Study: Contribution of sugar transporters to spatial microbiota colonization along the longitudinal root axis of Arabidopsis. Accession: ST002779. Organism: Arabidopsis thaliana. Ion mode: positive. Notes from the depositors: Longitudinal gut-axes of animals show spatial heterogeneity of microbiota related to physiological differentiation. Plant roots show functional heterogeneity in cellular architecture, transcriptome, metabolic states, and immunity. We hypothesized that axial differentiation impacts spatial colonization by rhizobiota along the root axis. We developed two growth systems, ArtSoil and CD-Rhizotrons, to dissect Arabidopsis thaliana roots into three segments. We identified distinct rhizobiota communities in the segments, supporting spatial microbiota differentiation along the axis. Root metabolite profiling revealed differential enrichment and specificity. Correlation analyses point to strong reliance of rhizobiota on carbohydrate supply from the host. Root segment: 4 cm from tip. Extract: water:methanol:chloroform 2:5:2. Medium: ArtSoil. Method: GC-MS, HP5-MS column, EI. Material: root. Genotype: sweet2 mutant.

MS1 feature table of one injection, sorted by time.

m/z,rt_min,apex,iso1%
159.0,11.81,2.1e3,-
92.0,11.81,1.7e3,-
153.0,11.81,3.0e3,-
173.0,11.81,1.9e3,-
143.0,11.81,1.2e3,-
227.0,11.82,1.5e3,-
187.0,11.82,1.5e3,-
83.0,11.82,2.6e3,-
243.0,11.82,1.5e3,-
369.0,11.82,1.3e3,-
272.0,11.82,1.3e3,-
67.0,11.84,1.7e3,-
71.1,11.88,3.3e3,-
85.0,11.88,2.5e3,-
128.0,11.92,1.9e3,-
141.0,11.92,1.3e3,-
261.0,11.92,1.2e3,29
116.0,11.93,6.0e3,-
130.0,11.93,5.1e3,-
143.0,11.93,2.0e3,-
144.0,11.93,1.2e3,-
333.0,11.93,1.2e3,27
118.0,11.93,2.4e3,-
233.1,11.93,1.2e3,-
234.1,11.93,6.7e3,23
231.1,11.93,2.3e3,-
66.9,11.93,1.8e3,-
221.0,11.94,1.8e3,20
393.1,11.94,1.3e3,34
191.0,11.94,4.0e3,-
175.0,11.94,1.3e3,-
373.0,11.95,1.3e3,37
217.0,11.95,3.6e3,-
218.0,11.95,1.6e3,-
125.0,11.97,1.4e3,-
155.0,11.97,2.4e3,-
363.0,11.99,1.5e3,18
156.0,12.03,6.8e3,-
157.0,12.03,2.6e3,-
327.0,12.04,3.9e3,-
